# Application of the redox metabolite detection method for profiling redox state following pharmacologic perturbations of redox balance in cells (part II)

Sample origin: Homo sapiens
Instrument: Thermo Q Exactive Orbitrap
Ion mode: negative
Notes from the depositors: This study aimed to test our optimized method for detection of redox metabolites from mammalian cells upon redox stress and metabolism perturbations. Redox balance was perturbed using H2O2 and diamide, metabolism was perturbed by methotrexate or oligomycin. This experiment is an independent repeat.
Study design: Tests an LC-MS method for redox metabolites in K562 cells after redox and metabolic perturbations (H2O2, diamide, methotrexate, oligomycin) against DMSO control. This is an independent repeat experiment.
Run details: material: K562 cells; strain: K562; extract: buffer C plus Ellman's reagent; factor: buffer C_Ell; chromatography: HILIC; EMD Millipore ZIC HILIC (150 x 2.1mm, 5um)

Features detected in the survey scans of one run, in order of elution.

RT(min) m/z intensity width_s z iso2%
6.80 334.990 1.2e5 16 - -
6.80 235.171 1.0e5 91 - -
6.80 293.115 9.5e4 13 - -
6.80 268.044 7.5e4 16 - -
6.80 158.046 6.4e4 17 - -
6.80 152.036 6.2e4 100 - -
6.84 169.098 1.6e5 98 - -
6.84 354.051 1.2e5 12 - -
6.84 149.046 1.0e5 13 - -
6.87 161.009 9.5e5 13 1 -
6.87 91.022 9.3e5 22 - -
6.87 121.030 8.1e5 26 - -
6.87 180.034 6.6e5 13 - -
6.87 353.037 2.7e5 11 1 -
6.87 593.961 1.7e5 22 1 19
6.87 116.929 1.2e5 91 - -
6.87 215.068 8.4e4 24 - -
6.87 253.218 8.0e4 56 - -
6.87 217.108 6.8e4 11 - -
6.87 274.481 6.5e4 11 - -
6.89 372.061 1.6e5 10 1 -
6.91 81.046 2.9e5 108 - -
6.91 280.069 2.9e5 12 - -
6.91 235.122 2.8e5 72 - -
6.91 170.997 2.0e5 15 - -
6.91 458.903 1.6e5 20 1 55
6.91 246.062 1.1e5 22 - -
6.91 116.076 9.8e4 9 - -
6.91 155.108 8.0e4 31 - -
6.91 192.034 6.5e4 17 - -
6.91 275.041 6.3e4 14 - -
6.94 122.086 5.7e5 13 - -
6.94 228.994 3.1e5 13 - -
6.94 134.048 1.0e5 82 - -
6.94 295.886 9.4e4 22 - -
6.94 238.128 7.6e4 76 - -
6.94 171.041 6.1e4 24 - -
6.98 304.068 2.1e5 14 - -
6.98 159.067 1.9e5 15 - -
6.98 151.040 9.0e4 102 - -
6.98 117.069 8.1e4 15 - -
6.98 152.023 7.8e4 11 - -
7.02 213.002 1.6e5 33 - -
7.02 325.043 9.3e4 7 - -
7.02 129.014 8.0e4 13 - -
7.04 369.008 8.0e4 34 - -
7.04 348.980 6.4e4 13 - -
7.05 194.991 1.6e5 46 - -
7.05 387.019 9.6e4 27 1 -
7.05 191.011 8.1e4 11 - -
7.05 114.020 6.7e4 48 - -
7.09 115.004 5.3e5 15 - -
7.09 187.098 3.1e5 17 - -
7.09 405.030 2.1e5 11 1 -
7.09 173.057 1.1e5 13 - -
7.09 188.940 9.5e4 33 - -
7.09 95.980 9.4e4 100 - -
7.09 343.029 9.0e4 16 - -
7.09 92.022 6.3e4 98 - -
7.09 281.028 6.3e4 13 - -
7.09 518.964 6.2e4 15 1 -
7.09 525.046 6.1e4 17 1 -
7.16 242.028 9.9e5 15 1 6
7.16 192.023 8.5e5 72 1 -
7.16 152.981 1.5e5 46 - -
7.16 245.039 1.3e5 17 - -
7.16 122.968 1.1e5 41 - -
7.16 384.098 6.9e4 30 - -
7.16 129.025 6.8e4 9 - -
7.18 355.001 1.7e5 12 1 -
7.20 233.031 1.4e5 15 - -
7.20 391.572 1.2e5 16 - -
7.20 171.067 7.6e4 104 - -
7.20 373.023 6.6e4 13 1 -
7.23 99.009 7.9e5 11 - -
7.23 120.070 3.8e5 11 - -
7.23 784.156 3.5e5 15 1 -
7.23 100.986 3.0e5 71 - -
7.23 115.053 1.3e5 11 - -
7.23 115.040 1.2e5 117 - -
7.23 131.024 1.1e5 41 - -
7.23 226.072 7.6e4 12 - -
7.23 294.180 7.1e4 23 - -
7.23 188.024 6.9e4 11 - -
7.23 154.049 6.8e4 9 - -
7.23 206.047 6.7e4 33 - -
7.23 385.003 5.9e4 6 - -
7.27 111.009 9.5e5 15 - -
7.27 101.024 7.0e5 26 - -
7.27 365.037 3.8e5 61 1 -
7.27 429.152 2.4e5 22 1 -
7.27 208.986 2.3e5 15 - -
7.27 288.073 1.4e5 7 - -
7.27 239.140 1.3e5 80 - -
7.27 177.041 1.3e5 15 - -
7.27 187.109 1.0e5 13 - -
7.27 215.093 8.2e4 26 - -
7.27 411.142 8.1e4 17 - -
7.27 172.025 7.9e4 15 - -
7.27 88.988 7.4e4 76 - -
